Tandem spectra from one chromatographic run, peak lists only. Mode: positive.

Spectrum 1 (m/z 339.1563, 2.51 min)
strong (>40%):
226.0817,277.1653,321.1487
medium (10-40%):
236.0668,267.1822,279.1721,295.1773,307.1281,321.1113
weak (<10%):
303.1366

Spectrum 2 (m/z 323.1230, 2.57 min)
strong (>40%):
323.1250
medium (10-40%):
305.1142
weak (<10%):
130.8407,273.0887,277.1185,287.1020,291.0061,291.0973,305.1502,308.0045

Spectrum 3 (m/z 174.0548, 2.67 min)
strong (>40%):
146.0596,174.0547

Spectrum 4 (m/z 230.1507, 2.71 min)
strong (>40%):
230.1501
medium (10-40%):
230.0790,230.1190
weak (<10%):
229.0742,230.0143,230.0443,230.0967,230.1856

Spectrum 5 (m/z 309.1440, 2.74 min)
strong (>40%):
309.1472
weak (<10%):
73.8943,144.1076,247.1458,249.1210,263.1397,277.1191,291.1000,291.1357,291.1731

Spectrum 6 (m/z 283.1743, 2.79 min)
strong (>40%):
89.0592,133.0850,265.1237,265.1564
medium (10-40%):
165.1022,223.1097,237.1261,241.1219,251.1036,255.1085

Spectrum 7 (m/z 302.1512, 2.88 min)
strong (>40%):
302.1507
weak (<10%):
242.1380,242.1740,256.0943,274.1031,284.0561,284.0868,284.1859,285.0887,285.1244

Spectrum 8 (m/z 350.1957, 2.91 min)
strong (>40%):
350.1972
weak (<10%):
288.1937,332.1555,332.1886

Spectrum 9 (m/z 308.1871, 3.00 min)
strong (>40%):
308.1850
medium (10-40%):
291.1333,291.1672
weak (<10%):
247.1431,249.1239,263.1400,265.1546,273.1214,277.1175,291.0976

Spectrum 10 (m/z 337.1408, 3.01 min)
strong (>40%):
337.1390
medium (10-40%):
319.1273
weak (<10%):
58.0509,148.9064,257.1532,291.1334,301.1140,305.1122,319.0915,319.1642

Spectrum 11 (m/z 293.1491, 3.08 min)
strong (>40%):
293.1519
weak (<10%):
243.1143,247.1098,247.1456,248.1295,261.1225,275.1062,275.1404,276.1245

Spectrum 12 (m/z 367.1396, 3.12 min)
strong (>40%):
349.1383,349.1758
medium (10-40%):
195.0640,296.1653,305.1495,307.1274,317.1112,321.1450,335.1234,349.1021

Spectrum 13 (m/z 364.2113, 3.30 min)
strong (>40%):
364.2113
weak (<10%):
195.0761,275.0518,304.1200,318.1302,319.1268,328.1195,332.1847,346.1307,346.1715

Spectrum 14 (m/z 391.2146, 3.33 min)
strong (>40%):
311.1844,373.1385
medium (10-40%):
72.8799,116.1160,231.0839,331.1263,345.1393,347.1588,359.1237,373.1752

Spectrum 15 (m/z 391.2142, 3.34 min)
strong (>40%):
373.1400,373.1781
medium (10-40%):
88.0866,148.1351,279.7801,311.1837,341.1143,345.1473,347.1585,359.1255

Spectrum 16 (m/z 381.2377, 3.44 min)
strong (>40%):
381.2398
medium (10-40%):
246.1843
weak (<10%):
95.0850,105.0694,109.1006,119.0850,201.1631,211.1480,229.1577,363.2263

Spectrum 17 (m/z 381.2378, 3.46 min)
strong (>40%):
381.2381
weak (<10%):
73.9931,119.8761,130.9870,149.9794,200.2125,259.1304,330.2233,345.2916

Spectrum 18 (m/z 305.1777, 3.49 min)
strong (>40%):
245.0928,273.1228,287.1032,287.1397
medium (10-40%):
99.0802,243.1600,259.1463,273.0873,277.1205,287.1754

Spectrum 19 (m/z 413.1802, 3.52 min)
strong (>40%):
94.0783,110.9342,131.8425,175.9778,255.7144,273.2981,288.8080,333.1322,395.1624

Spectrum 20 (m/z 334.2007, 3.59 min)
strong (>40%):
334.2024
weak (<10%):
316.1192,316.1904

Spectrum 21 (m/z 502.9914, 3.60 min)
strong (>40%):
55.9108,328.1871,345.1276,484.1941
medium (10-40%):
198.1902,275.8813,327.9219,329.1806,331.0226,403.1369

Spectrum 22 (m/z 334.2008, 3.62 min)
strong (>40%):
334.2011
weak (<10%):
316.1899

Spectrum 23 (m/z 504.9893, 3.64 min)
strong (>40%):
338.1579
medium (10-40%):
124.0748,153.0537,160.2030,165.0549,179.0704,364.1390,382.1523,443.3642,487.2092

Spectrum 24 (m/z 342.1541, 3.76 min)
strong (>40%):
250.1293,324.1646
medium (10-40%):
133.9794,140.0253,163.0743,208.1207,214.1441,238.2178,268.1545,274.2018

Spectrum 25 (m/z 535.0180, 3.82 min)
strong (>40%):
69.9687,158.0611,201.0714,218.7454,291.1017,362.0582,412.6740,422.2928,516.2008
medium (10-40%):
190.0247

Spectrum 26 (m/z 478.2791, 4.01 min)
strong (>40%):
478.2832
medium (10-40%):
460.2677
weak (<10%):
114.0906,138.0906,219.1007,226.1418,237.1112,329.1723,347.1841,442.2549

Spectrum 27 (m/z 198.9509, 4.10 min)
strong (>40%):
198.9494
medium (10-40%):
187.0536,193.0642
weak (<10%):
165.0693,169.0642,170.9546,174.0456,175.0535,179.0486,189.0699

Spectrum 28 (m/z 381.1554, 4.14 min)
strong (>40%):
317.1195,335.1608,349.1371,349.1761,363.1548,363.1914,363.2302
medium (10-40%):
248.8949,321.1453,361.3606

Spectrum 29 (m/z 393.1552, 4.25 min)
strong (>40%):
393.1595
medium (10-40%):
375.1513
weak (<10%):
183.2220,209.0957,209.8555,333.1441,361.1377,361.1749,375.1925,375.2278

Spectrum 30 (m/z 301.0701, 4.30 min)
strong (>40%):
301.0688
weak (<10%):
286.0466

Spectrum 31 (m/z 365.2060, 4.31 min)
strong (>40%):
365.2084
weak (<10%):
277.1187,291.1351,305.1145,305.1509,319.1297,333.1461,337.1400,347.1225,347.1597

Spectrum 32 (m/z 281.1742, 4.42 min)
strong (>40%):
281.1737
medium (10-40%):
281.0382,281.0957
weak (<10%):
280.0262,280.1405,280.2271,281.1282,281.1513,281.2279

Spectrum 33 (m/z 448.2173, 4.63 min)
strong (>40%):
143.1720,233.0567,350.2843,370.1334,374.1692,384.1434,388.1740,416.1738,430.1878,435.4362

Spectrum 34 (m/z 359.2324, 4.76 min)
strong (>40%):
359.2348
medium (10-40%):
205.1328
weak (<10%):
107.0851,135.0798,149.0956,161.0955,164.1062,312.1948,341.2221,342.2047

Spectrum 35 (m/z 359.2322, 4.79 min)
strong (>40%):
359.2336
medium (10-40%):
135.0798,205.1329
weak (<10%):
107.0850,149.0955,161.0955,164.1064,196.1325,312.1951,342.2050

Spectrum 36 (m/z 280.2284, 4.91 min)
strong (>40%):
280.2261
weak (<10%):
260.0261,278.0367

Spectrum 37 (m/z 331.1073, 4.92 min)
strong (>40%):
331.1067
medium (10-40%):
330.2081,330.2440,331.1668
weak (<10%):
330.1334,330.1722,331.0564,331.2082,331.2446,331.2759

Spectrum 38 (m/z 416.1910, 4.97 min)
strong (>40%):
175.1111,193.1212,291.1937
medium (10-40%):
164.1428,193.0194,231.0289,237.1018,240.0376,370.1686,398.1627

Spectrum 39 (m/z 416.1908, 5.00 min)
strong (>40%):
60.9888,118.1332,149.9158,194.0815,258.2552,318.2783,342.1698,372.2863,398.1652,398.2684

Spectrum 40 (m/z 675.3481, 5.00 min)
strong (>40%):
675.3463
medium (10-40%):
176.1064,601.3464,602.3497
weak (<10%):
66.9274,75.0387,177.1101,206.1167,234.1116,603.3554

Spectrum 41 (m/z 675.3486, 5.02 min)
strong (>40%):
675.3462
medium (10-40%):
176.1064,601.3461,602.3495
weak (<10%):
75.0374,75.0417,177.1098,206.1168,234.1120,603.3532

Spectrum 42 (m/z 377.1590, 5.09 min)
strong (>40%):
377.1606
weak (<10%):
177.0911,303.1324,317.1486,331.1607,344.2248,345.1439,349.1772,359.1554,359.1949

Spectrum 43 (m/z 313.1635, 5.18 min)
strong (>40%):
313.1610
weak (<10%):
243.0825

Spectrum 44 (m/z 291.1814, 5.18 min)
strong (>40%):
231.1009,231.1333,263.1063,263.1430,271.0157,273.1233,281.0372,285.0324,289.0279
medium (10-40%):
249.1270

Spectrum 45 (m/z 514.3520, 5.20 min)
strong (>40%):
182.1532,514.3538
weak (<10%):
496.3423

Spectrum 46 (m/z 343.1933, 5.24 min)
strong (>40%):
343.1947
weak (<10%):
81.0693,93.0692,95.0850,107.0849,119.0846,133.1007,147.1158,199.1476,283.1307

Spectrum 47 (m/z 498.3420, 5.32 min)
strong (>40%):
86.0595,114.0907,498.3440
medium (10-40%):
462.3221,480.3317
weak (<10%):
96.0803,236.1476,300.1951,438.2653,480.2123

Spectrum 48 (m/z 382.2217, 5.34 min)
strong (>40%):
118.0493,382.2243
medium (10-40%):
105.0692,229.1577
weak (<10%):
95.0854,109.1003,119.0848,187.1478,201.1632,211.1485

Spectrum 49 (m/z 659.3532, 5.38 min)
strong (>40%):
659.3515
medium (10-40%):
176.1063,585.3514,586.3541
weak (<10%):
65.0386,177.1098,206.1165,234.1117,235.1143,587.3664

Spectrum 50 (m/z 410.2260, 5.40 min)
strong (>40%):
410.2261
weak (<10%):
154.0858,310.1740,372.2516,373.2550

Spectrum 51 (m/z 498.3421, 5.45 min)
strong (>40%):
86.0596,114.0908,498.3438
medium (10-40%):
462.3190,480.3315
weak (<10%):
68.0491,96.0803,151.0749,410.2018,444.3104

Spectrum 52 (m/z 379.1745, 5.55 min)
strong (>40%):
361.2474
medium (10-40%):
379.1742

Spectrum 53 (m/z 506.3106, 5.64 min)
strong (>40%):
110.0959,506.3156
medium (10-40%):
488.3022
weak (<10%):
126.0911,348.2551,470.2916

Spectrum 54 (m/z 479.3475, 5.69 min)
strong (>40%):
447.3196,479.3492
medium (10-40%):
429.3088
weak (<10%):
170.1174,184.1322,203.1425,208.1325,210.1478,430.2974,447.2674

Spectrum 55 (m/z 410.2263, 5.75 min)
strong (>40%):
410.2263
weak (<10%):
127.0384,129.0274,145.0490,154.0856,236.1638,310.1729,372.2520

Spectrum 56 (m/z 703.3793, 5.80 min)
strong (>40%):
703.3778
medium (10-40%):
190.1220,220.1323,248.1272,615.3618
weak (<10%):
191.1255,249.1299,307.1659,533.2828,616.3637

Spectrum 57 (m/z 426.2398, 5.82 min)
strong (>40%):
408.2285
weak (<10%):
58.0568,123.0266,160.9271,163.1189,189.8990,219.9418,273.0310,369.2286,381.3540

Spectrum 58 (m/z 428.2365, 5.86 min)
strong (>40%):
410.2268
medium (10-40%):
78.1007,119.0167,249.2045,249.7333,365.9851

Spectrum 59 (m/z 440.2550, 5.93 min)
strong (>40%):
408.2291,422.1447
medium (10-40%):
384.1749,422.3268
weak (<10%):
380.1604,386.1688,386.3580,395.2819,420.1599,431.9966

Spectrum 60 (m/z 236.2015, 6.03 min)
strong (>40%):
191.1424,192.0564,224.0613,236.1995
medium (10-40%):
168.0563,200.0615,216.0563,220.0511
weak (<10%):
211.0531,230.0717

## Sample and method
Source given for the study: environmental samples
Mass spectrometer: LTQ Orbitrap Elite
This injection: setting: coastal pier, diel sampling; method: positive mode DDA LC-MS/MS, LTQ Orbitrap Elite; material: seawater dissolved organic matter; extract: PPL solid-phase extraction
Data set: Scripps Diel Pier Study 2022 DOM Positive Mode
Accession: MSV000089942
